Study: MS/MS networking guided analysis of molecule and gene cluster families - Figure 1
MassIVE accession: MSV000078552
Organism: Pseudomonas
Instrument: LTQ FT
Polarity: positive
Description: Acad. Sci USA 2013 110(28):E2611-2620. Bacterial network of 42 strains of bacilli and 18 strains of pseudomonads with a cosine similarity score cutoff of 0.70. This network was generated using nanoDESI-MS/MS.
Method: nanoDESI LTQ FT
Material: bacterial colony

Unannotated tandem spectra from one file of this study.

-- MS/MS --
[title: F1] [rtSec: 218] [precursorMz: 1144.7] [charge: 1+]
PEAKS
607.5 97
637.6 113
638.6 35
720.7 1000
721.6 323
722.6 116
818.6 64
835.6 63
972.6 33
985.8 58
986.8 32
987.7 41
990.7 124
991.7 60
1031.7 384
1032.8 274
1033.8 270
1034.7 78
1126.8 71
1127.8 83
1128.8 82
1129.7 40

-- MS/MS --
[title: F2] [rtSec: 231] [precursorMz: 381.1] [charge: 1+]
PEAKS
156.1 116
170.2 113
219.2 1000
259.5 80
266.4 136
272.3 71
281.4 64
296.3 89
305.3 113
322.4 68
323.5 141
335.2 113
336.5 68
338.6 63
344.4 82
345.2 82
349.4 87
362.2 398
363.4 468
364.4 115
371.1 219
372.2 176

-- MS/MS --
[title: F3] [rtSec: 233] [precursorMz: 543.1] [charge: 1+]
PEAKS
339.2 265
341.4 159
343.5 239
363.3 142
380.4 172
381.4 491
396.3 215
427.6 210
429.6 145
453.5 242
467.4 165
480.3 198
482.5 317
495.8 171
497.1 213
499.6 268
500.3 153
523.5 235
524.5 716
525.4 1000
526.4 427
534.1 285

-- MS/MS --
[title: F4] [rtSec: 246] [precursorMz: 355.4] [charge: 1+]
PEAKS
192.2 213
193.8 123
211.3 169
224.3 149
250.2 207
264.3 522
273.2 751
273.9 620
285.8 112
286.5 111
294.3 114
298.3 231
311.2 198
312.3 204
319.5 405
325.3 238
326.4 124
329.4 119
336.4 899
337.4 530
338.3 146
345.5 1000

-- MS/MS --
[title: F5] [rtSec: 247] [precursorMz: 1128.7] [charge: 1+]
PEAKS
478.5 59
508.6 46
591.6 147
621.6 121
704.6 1000
705.6 300
706.6 56
802.6 58
819.7 72
884.7 47
902.8 55
956.7 44
969.8 92
970.8 61
974.7 123
975.8 57
1015.8 573
1016.8 357
1017.8 153
1110.8 100
1111.8 123
1112.8 71

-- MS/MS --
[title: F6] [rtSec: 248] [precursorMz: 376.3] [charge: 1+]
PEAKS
130.2 106
197.1 144
216.2 110
242.6 128
243.3 491
244.5 170
260.4 351
262.4 144
263.1 110
279.3 132
307.0 171
315.3 135
327.3 107
330.4 153
331.4 196
333.3 129
341.2 129
354.7 137
357.4 1000
358.3 481
359.4 357
366.1 108

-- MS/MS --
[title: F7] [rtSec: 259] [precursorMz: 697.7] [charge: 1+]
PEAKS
354.3 298
355.2 252
356.3 164
360.5 1000
433.2 149
527.5 371
535.3 147
550.3 134
555.6 106
583.4 121
623.5 116
636.5 125
649.8 182
651.2 214
652.5 143
653.5 215
654.4 159
670.6 112
678.5 750
679.5 610
680.4 658
681.6 177

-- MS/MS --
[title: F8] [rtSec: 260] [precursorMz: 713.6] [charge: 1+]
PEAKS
370.3 68
413.6 61
439.4 74
527.5 88
541.6 68
561.4 57
571.7 230
572.6 103
593.4 69
597.7 86
598.7 102
599.7 85
637.4 83
651.8 58
668.4 80
669.6 1000
670.6 375
671.6 173
677.1 94
694.4 296
695.4 492
696.5 163

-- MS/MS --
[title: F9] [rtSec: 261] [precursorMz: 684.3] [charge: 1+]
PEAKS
324.5 69
325.2 328
341.3 347
342.3 156
429.1 262
430.0 94
441.3 72
480.4 83
486.9 575
527.5 180
552.5 74
593.4 79
636.1 90
637.3 98
638.5 87
641.7 68
648.9 1000
664.7 413
665.6 489
666.5 768
667.1 701
668.3 112

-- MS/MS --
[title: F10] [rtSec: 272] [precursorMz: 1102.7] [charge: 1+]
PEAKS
478.7 61
508.7 46
591.7 159
621.8 132
704.9 1000
705.8 255
706.7 44
802.7 67
819.8 83
858.8 47
876.8 59
943.9 109
944.9 56
956.8 48
974.8 146
975.8 63
989.8 892
990.8 343
991.7 48
1084.8 126
1085.8 133
1086.8 44

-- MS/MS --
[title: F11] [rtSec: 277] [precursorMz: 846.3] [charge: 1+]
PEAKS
340.3 405
400.3 464
503.3 515
603.3 379
618.0 851
689.5 374
702.5 382
715.3 454
718.6 478
720.6 385
730.3 353
748.6 356
761.4 571
763.6 643
764.6 574
801.4 848
812.7 431
817.7 588
826.6 846
827.7 778
828.5 1000
829.7 472

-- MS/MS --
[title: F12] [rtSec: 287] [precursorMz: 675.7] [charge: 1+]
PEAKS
303.4 27
304.5 70
321.4 47
322.5 42
338.5 1000
339.5 936
340.5 32
359.5 51
377.5 276
378.5 29
395.4 103
506.5 23
515.2 35
658.5 42
659.6 230
660.5 48

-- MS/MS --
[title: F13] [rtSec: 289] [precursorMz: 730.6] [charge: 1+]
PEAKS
407.3 125
429.2 106
509.4 286
569.3 374
571.5 136
589.7 1000
601.5 169
609.0 139
616.5 321
617.7 554
618.8 107
624.3 115
641.7 117
663.0 165
671.3 192
685.3 213
686.5 231
687.4 178
702.7 138
711.4 421
712.6 303
713.5 247

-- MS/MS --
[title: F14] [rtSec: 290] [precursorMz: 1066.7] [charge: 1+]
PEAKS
482.6 216
595.4 604
613.4 153
668.7 354
684.7 165
705.6 165
726.6 210
783.0 154
783.6 1000
822.6 240
935.7 160
938.2 172
950.2 161
952.7 276
967.7 276
1021.4 245
1031.4 244
1043.7 216
1047.6 343
1048.6 843
1049.4 182
1050.1 206

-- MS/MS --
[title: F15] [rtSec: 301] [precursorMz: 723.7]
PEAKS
381.2 186
440.5 158
464.3 176
563.7 173
566.8 159
590.9 188
598.7 149
607.5 470
608.5 249
609.4 766
610.7 454
611.4 154
638.5 177
639.6 743
640.5 321
647.4 180
664.1 219
677.2 232
679.5 154
704.4 1000
705.5 714
706.6 317

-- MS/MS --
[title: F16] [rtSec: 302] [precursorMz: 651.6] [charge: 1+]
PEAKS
263.3 33
331.5 33
333.5 24
335.4 33
351.4 213
359.4 126
369.4 80
377.5 1000
378.5 75
395.4 345
396.4 28
536.4 23
615.7 38
632.5 102
633.5 623
634.6 82

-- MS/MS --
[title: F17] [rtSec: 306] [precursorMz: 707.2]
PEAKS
365.3 159
509.6 22
543.3 23
544.5 20
546.8 29
563.7 166
564.6 1000
565.6 301
591.5 42
592.5 102
593.6 58
622.6 87
623.4 39
645.4 25
687.6 55
688.5 83
689.6 63
690.6 24

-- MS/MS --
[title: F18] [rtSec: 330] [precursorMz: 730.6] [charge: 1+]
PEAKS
390.3 236
448.3 208
487.6 199
509.3 366
520.8 202
569.4 710
570.3 258
590.6 858
591.7 266
618.2 246
633.7 214
656.8 294
669.3 305
671.2 576
687.7 192
688.6 413
691.7 256
695.3 222
713.6 826
714.6 1000
715.6 187
722.5 194

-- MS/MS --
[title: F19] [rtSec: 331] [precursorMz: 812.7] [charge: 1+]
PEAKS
233.2 615
406.3 285
472.4 306
489.1 426
549.3 373
572.4 601
601.9 286
621.5 858
653.8 421
657.6 308
679.3 285
692.8 420
697.1 366
737.3 383
750.4 508
767.9 278
768.6 908
769.5 461
793.7 1000
794.6 927
795.5 795
802.9 384

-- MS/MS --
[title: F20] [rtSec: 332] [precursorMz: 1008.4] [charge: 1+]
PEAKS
494.3 53
526.7 55
607.4 178
608.5 220
609.6 126
765.8 68
766.7 70
847.7 66
875.7 115
876.7 98
878.8 157
879.7 80
892.8 363
893.7 1000
894.6 422
895.7 144
962.7 66
965.5 70
988.8 198
989.8 65
990.5 90
991.7 82

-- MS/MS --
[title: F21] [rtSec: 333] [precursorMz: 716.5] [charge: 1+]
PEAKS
358.3 139
473.5 135
487.0 186
509.4 210
527.5 235
566.3 143
569.5 221
575.3 639
575.9 308
582.4 152
600.8 233
619.5 140
627.3 139
671.5 332
672.5 364
673.6 151
680.0 248
697.4 896
698.4 1000
699.5 240
700.5 141
707.1 169

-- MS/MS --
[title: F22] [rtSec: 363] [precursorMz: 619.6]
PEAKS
244.3 151
446.8 226
456.4 203
470.9 205
472.3 342
488.6 246
490.6 246
503.4 268
504.4 351
505.7 171
547.6 237
559.4 191
560.4 255
574.6 232
575.5 479
583.5 294
590.7 193
600.5 1000
601.6 972
602.4 791
603.7 208
610.0 281

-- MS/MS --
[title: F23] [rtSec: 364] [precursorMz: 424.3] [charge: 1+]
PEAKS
213.1 116
236.7 152
237.3 515
265.3 159
266.2 184
310.2 243
326.3 133
339.3 138
365.3 749
366.5 131
377.4 185
379.2 170
387.3 236
388.4 126
400.7 330
401.4 151
405.3 1000
406.3 451
407.3 459
414.2 383
415.0 243
416.0 193

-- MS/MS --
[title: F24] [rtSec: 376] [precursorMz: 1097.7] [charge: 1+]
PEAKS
425.6 174
553.4 383
762.5 312
807.1 581
879.8 593
893.0 173
898.8 291
935.4 276
937.5 364
939.0 206
953.0 254
967.5 227
995.5 735
1013.4 269
1026.1 522
1036.2 271
1052.9 552
1053.8 269
1054.7 213
1078.6 1000
1079.5 622
1080.9 336

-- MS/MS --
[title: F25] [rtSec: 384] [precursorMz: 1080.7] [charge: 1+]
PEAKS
468.4 34
595.5 157
599.5 108
613.4 101
664.5 118
666.5 51
682.5 287
684.5 112
708.4 91
726.5 137
779.5 46
780.6 126
797.6 1000
815.6 37
949.7 112
950.7 61
967.6 510
1045.3 35
1045.9 35
1052.6 36
1062.7 241
1063.6 305

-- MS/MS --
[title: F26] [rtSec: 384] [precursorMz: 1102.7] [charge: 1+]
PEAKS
478.5 66
508.6 51
591.5 156
592.7 33
621.6 141
704.7 1000
705.6 216
802.7 59
819.6 77
858.7 48
876.6 64
943.8 102
944.7 48
956.7 40
971.8 32
974.7 117
975.7 43
989.8 706
990.8 293
1058.8 29
1084.8 114
1085.8 104

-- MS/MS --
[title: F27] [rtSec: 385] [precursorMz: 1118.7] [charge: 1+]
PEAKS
607.5 104
637.5 127
705.6 30
720.6 1000
721.6 254
818.6 65
835.6 68
874.7 36
877.6 34
892.6 52
959.6 101
960.7 48
972.6 37
987.6 37
988.6 29
990.6 141
991.7 53
1005.6 655
1006.8 297
1074.8 31
1100.7 101
1101.7 110

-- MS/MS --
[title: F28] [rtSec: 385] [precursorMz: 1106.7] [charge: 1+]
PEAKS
624.6 88
682.7 109
704.8 250
705.7 497
706.6 1000
707.6 875
708.6 208
797.5 215
805.6 85
822.6 87
960.8 93
976.9 195
977.7 248
990.7 92
991.8 341
992.7 706
993.7 235
1006.7 311
1007.7 115
1087.8 307
1088.8 306
1089.7 116

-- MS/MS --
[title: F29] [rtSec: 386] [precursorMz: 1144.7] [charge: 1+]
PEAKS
607.5 113
637.5 114
720.6 930
721.5 124
817.6 47
818.6 65
835.6 77
900.7 48
918.7 80
972.7 54
985.7 133
990.6 176
1013.8 54
1014.8 43
1029.8 58
1031.7 1000
1032.8 194
1100.8 62
1124.7 136
1125.7 78
1126.7 204
1127.7 126

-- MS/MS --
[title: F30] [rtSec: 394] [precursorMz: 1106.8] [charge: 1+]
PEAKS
621.4 139
622.4 198
665.7 112
682.5 229
683.5 385
708.6 120
709.5 156
735.7 128
753.5 206
780.6 156
781.5 122
797.5 695
798.5 1000
976.7 189
977.7 102
979.6 176
994.1 285
994.8 523
995.8 134
1089.8 771
1090.7 508
1091.7 100

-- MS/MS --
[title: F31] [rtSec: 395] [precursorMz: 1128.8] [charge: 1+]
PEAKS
478.5 76
508.5 63
591.5 166
621.7 144
704.6 1000
705.6 245
802.6 71
819.7 81
884.6 64
902.7 79
956.7 56
969.8 134
970.8 66
974.7 159
975.8 51
997.7 50
998.7 42
1015.8 795
1016.8 347
1108.9 54
1110.8 130
1111.8 125

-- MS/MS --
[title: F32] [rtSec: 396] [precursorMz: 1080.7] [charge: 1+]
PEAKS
596.4 112
600.5 72
665.7 128
666.6 73
682.5 150
683.6 274
684.6 92
685.6 91
727.5 172
780.5 96
781.5 117
797.5 411
798.6 1000
799.6 205
950.6 155
951.6 101
967.9 144
968.7 493
969.7 121
1063.7 327
1064.6 465
1065.8 92

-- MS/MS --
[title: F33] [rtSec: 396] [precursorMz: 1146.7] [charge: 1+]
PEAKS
607.6 83
637.7 91
720.7 1000
721.6 220
722.6 50
818.6 51
835.7 67
900.7 27
918.7 39
972.7 36
985.8 59
986.8 39
987.8 28
990.7 110
991.7 52
1013.7 26
1031.8 467
1032.8 291
1033.8 172
1126.8 92
1127.8 92
1128.8 57

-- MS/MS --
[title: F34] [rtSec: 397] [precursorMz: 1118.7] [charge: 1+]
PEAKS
607.6 67
637.7 80
638.7 31
720.8 1000
721.7 265
722.6 56
818.6 45
835.7 51
874.6 26
892.7 33
959.8 56
960.8 38
972.7 26
987.7 26
990.8 90
991.7 66
1005.8 434
1006.8 282
1007.7 81
1100.8 84
1101.8 98
1102.8 48

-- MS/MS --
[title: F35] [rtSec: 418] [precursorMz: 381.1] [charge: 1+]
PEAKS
156.2 98
195.1 69
219.0 1000
220.2 100
237.2 71
249.3 78
283.3 70
284.4 204
296.4 137
305.3 145
319.3 112
321.4 108
323.3 128
324.3 99
334.2 72
335.4 79
336.4 63
344.3 66
353.4 123
362.3 504
363.3 339
364.4 170

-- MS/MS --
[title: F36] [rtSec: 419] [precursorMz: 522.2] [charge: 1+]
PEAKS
270.8 45
289.0 50
298.5 57
320.2 145
325.1 508
340.4 47
342.6 63
350.4 59
393.4 70
394.3 73
401.3 59
407.5 73
431.5 65
477.4 53
478.5 64
486.3 211
487.0 1000
494.5 97
503.5 214
504.5 779
505.4 218
512.2 54

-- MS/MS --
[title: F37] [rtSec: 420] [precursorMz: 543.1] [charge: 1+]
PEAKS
226.3 196
244.3 151
347.4 297
363.4 198
380.0 160
381.2 697
386.9 152
395.2 208
410.5 130
411.4 162
414.4 174
427.4 204
481.5 261
482.6 145
498.6 142
516.4 155
523.8 482
524.5 873
525.5 1000
526.3 308
533.2 186
534.4 172

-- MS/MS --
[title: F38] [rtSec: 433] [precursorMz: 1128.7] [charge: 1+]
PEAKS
478.5 56
508.5 54
591.5 155
592.5 71
621.6 150
704.6 1000
705.6 455
706.6 146
802.6 71
819.7 71
970.8 56
971.8 65
974.7 104
975.7 77
1015.7 320
1016.7 350
1017.7 327
1018.8 137
1110.8 67
1111.8 86
1112.8 103
1113.9 66

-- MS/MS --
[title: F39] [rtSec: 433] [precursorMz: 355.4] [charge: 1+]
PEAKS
156.1 142
157.3 140
226.7 210
250.1 909
251.4 203
267.0 317
269.3 217
273.4 285
274.2 132
284.3 273
285.1 207
286.4 180
287.3 180
298.3 749
309.4 189
311.3 574
327.4 206
336.2 406
337.2 1000
338.3 611
346.0 302
347.0 232

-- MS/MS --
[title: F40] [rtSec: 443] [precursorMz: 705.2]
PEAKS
366.6 33
478.4 37
543.3 28
545.6 41
563.6 1000
564.7 187
591.5 306
592.5 69
621.6 161
622.6 54
685.7 26
686.7 25
687.5 39

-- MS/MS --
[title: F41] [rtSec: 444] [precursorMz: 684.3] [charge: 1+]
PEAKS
341.3 190
429.2 176
456.2 152
457.1 127
470.4 147
486.5 132
527.4 198
534.5 150
535.4 162
536.2 130
551.4 174
552.4 163
554.4 177
555.4 139
579.5 153
639.9 172
641.3 181
649.1 199
664.5 528
665.4 1000
666.5 838
667.5 345

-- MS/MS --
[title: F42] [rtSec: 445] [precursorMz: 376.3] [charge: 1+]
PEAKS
129.3 189
183.4 237
197.4 233
211.1 199
214.2 206
243.2 838
248.3 153
260.5 372
261.3 190
263.3 378
279.3 230
301.5 219
315.2 198
331.1 150
333.4 214
339.4 361
341.2 163
345.4 247
357.4 1000
358.3 992
359.3 673
367.2 184

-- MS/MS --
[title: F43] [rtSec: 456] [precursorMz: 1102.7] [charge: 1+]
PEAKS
478.6 48
508.6 40
591.7 112
592.7 55
621.8 103
622.8 52
704.7 1000
705.7 462
706.7 133
802.6 45
819.8 55
876.8 44
943.8 64
944.9 57
974.9 81
975.8 78
989.8 429
990.8 385
991.7 113
1084.8 75
1085.8 116
1086.8 68

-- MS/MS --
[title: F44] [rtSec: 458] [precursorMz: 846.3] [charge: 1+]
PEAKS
433.7 207
448.3 377
461.2 278
554.4 211
623.3 371
647.0 234
651.0 206
683.5 212
684.2 283
701.0 206
716.8 220
718.8 316
732.7 323
744.3 412
763.6 910
786.0 239
801.4 721
802.9 259
807.5 288
827.3 1000
829.5 982
830.7 250

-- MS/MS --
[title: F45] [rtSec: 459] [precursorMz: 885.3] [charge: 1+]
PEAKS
528.5 219
543.1 57
552.1 75
585.8 65
586.4 125
588.6 65
661.6 49
712.6 217
713.7 56
728.8 96
756.5 104
757.8 50
798.6 58
840.4 1000
841.5 500
842.5 81
856.8 65
857.6 47
865.6 46
866.6 78
867.8 120
868.6 123

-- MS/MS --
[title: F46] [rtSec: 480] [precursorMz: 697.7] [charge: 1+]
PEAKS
354.2 347
499.4 176
525.6 202
526.6 209
527.5 447
535.2 203
549.6 184
550.6 176
581.4 264
582.4 354
583.7 408
599.2 201
636.2 224
637.4 179
651.3 219
652.4 299
653.5 339
654.5 177
678.4 847
679.4 1000
680.4 888
681.4 244

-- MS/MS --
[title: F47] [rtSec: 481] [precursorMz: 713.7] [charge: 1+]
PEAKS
370.2 88
371.1 74
439.4 75
484.4 77
486.4 109
527.5 84
551.5 83
565.5 75
571.5 165
592.2 115
593.4 79
597.5 110
598.4 91
599.5 114
667.2 110
668.4 133
669.5 1000
670.5 375
694.5 419
695.5 437
696.4 218
697.5 103

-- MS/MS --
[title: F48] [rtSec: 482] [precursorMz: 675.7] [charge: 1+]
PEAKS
303.5 34
304.5 37
321.4 56
322.5 57
338.5 1000
339.5 937
340.5 53
359.5 44
377.4 197
378.5 40
395.5 70
507.4 20
658.4 22
659.5 120
660.6 42

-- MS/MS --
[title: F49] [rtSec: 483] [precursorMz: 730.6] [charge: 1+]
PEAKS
332.0 87
387.3 176
407.4 174
489.2 90
509.3 229
527.9 98
549.2 97
551.4 82
569.3 582
589.7 1000
599.6 77
609.4 139
614.4 84
617.6 142
671.5 152
686.6 230
694.4 113
700.2 91
711.4 235
712.5 374
713.4 615
714.6 107

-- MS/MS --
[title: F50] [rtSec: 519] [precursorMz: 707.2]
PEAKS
364.7 20
365.3 1000
367.3 23
368.6 22
461.3 36
548.1 29
563.9 82
564.6 750
565.7 210
591.5 37
592.5 87
593.7 51
622.6 32
623.6 27
660.5 34
663.8 45
687.4 31
688.4 73
689.3 66
690.4 35

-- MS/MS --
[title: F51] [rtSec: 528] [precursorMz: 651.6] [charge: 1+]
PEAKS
263.4 31
305.5 21
309.4 22
331.4 47
333.5 36
335.5 42
351.4 260
359.4 139
369.3 102
377.5 1000
378.5 79
395.4 399
523.4 24
535.5 42
536.5 22
606.5 35
615.5 43
632.5 120
633.5 682
634.5 66
635.4 24
641.6 26

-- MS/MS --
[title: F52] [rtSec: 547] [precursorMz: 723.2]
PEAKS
527.5 115
552.1 217
560.2 206
561.4 120
563.5 155
604.4 128
607.7 327
608.7 332
609.5 873
610.4 269
625.5 161
638.5 353
639.6 1000
640.4 159
654.5 119
661.6 130
679.5 129
680.4 149
704.7 294
705.4 478
706.5 458
707.6 237

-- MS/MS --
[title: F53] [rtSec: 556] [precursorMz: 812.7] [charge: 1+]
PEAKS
367.0 309
527.6 273
529.6 512
530.6 228
560.0 241
560.7 514
570.0 296
572.1 307
621.5 335
622.6 303
633.3 234
675.2 224
684.4 279
693.7 235
728.7 312
729.8 421
767.5 227
768.7 477
769.6 249
793.6 751
794.6 896
795.7 1000

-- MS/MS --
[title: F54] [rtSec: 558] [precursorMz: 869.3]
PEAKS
412.4 147
526.1 127
527.4 440
528.4 163
543.1 106
626.5 108
688.0 291
688.6 139
705.2 209
706.3 484
707.3 291
722.7 110
753.4 169
807.3 96
808.4 1000
809.3 303
821.8 158
824.5 164
826.6 281
850.6 311
851.7 399
852.7 91

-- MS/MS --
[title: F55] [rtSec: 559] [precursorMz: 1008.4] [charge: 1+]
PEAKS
497.0 62
607.5 128
608.7 170
609.6 86
747.7 55
791.4 53
859.9 63
875.9 111
876.7 118
877.6 76
878.6 89
879.8 74
892.6 117
893.7 1000
894.7 443
926.2 57
962.4 77
963.6 92
988.6 237
989.7 221
990.6 65
991.5 59

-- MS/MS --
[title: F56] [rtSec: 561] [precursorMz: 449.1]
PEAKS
163.0 34
223.1 619
228.3 20
283.2 22
313.3 23
329.3 22
333.5 39
343.1 29
365.3 177
381.2 703
384.4 72
393.4 356
399.9 39
403.1 1000
430.2 102
431.3 89
439.3 23

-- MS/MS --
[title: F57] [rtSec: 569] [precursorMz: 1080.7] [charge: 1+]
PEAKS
595.4 147
599.6 50
613.4 54
664.5 144
666.6 59
682.6 360
684.7 52
708.6 117
726.5 152
780.7 136
797.5 1000
815.6 49
836.5 44
949.5 144
950.4 104
967.0 56
967.8 506
1045.7 69
1052.7 42
1061.7 101
1062.7 445
1063.7 291

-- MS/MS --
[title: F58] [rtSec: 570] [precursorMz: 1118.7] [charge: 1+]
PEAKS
607.5 111
637.6 118
704.7 51
705.6 49
720.6 1000
721.6 76
817.6 37
818.6 75
835.6 92
874.7 56
892.6 91
959.8 130
972.7 53
987.8 42
990.7 193
1003.9 46
1005.1 156
1005.8 880
1006.8 153
1074.7 55
1100.8 178
1101.7 102

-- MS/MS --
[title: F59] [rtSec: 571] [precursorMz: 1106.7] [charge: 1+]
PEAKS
622.7 106
623.7 117
624.6 104
704.6 171
705.6 630
706.6 1000
707.6 958
797.6 149
806.7 104
822.6 108
946.7 157
959.7 105
976.7 106
977.7 321
990.8 104
991.8 398
992.7 895
993.8 232
1006.7 385
1007.7 108
1087.8 388
1088.7 303

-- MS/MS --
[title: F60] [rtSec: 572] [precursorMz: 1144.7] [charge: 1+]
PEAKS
607.5 117
637.5 135
720.6 1000
721.6 85
780.6 38
818.5 71
835.6 81
900.6 67
918.7 86
972.7 60
985.7 106
990.7 163
1013.6 52
1014.6 49
1029.8 40
1031.7 879
1032.7 209
1100.8 42
1124.7 136
1125.7 77
1126.8 175
1127.7 103

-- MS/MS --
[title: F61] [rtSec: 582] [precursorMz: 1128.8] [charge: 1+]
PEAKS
478.3 95
508.5 61
591.6 215
621.6 135
704.6 1000
705.6 271
802.7 65
819.7 73
884.7 42
902.6 82
903.8 51
956.8 62
969.8 115
970.7 51
974.7 130
975.8 37
997.7 42
1015.7 672
1016.8 278
1084.7 37
1110.8 116
1111.8 115

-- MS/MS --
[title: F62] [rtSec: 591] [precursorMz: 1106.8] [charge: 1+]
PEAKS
622.5 272
682.5 306
683.5 406
684.6 263
707.5 171
708.6 523
709.6 571
797.5 556
798.6 866
799.7 179
807.7 329
976.9 212
979.7 430
994.2 225
994.9 616
995.8 305
1008.1 192
1008.9 226
1071.7 176
1089.7 766
1090.8 1000
1091.7 286

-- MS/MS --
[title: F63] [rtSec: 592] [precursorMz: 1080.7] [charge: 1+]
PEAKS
595.2 173
596.4 178
666.6 112
667.6 123
682.5 281
683.6 329
684.7 143
685.6 109
709.4 122
726.7 157
727.5 193
781.5 112
797.6 526
798.6 1000
799.6 102
950.7 246
951.7 95
952.7 92
967.8 188
968.7 564
1063.6 473
1064.6 560
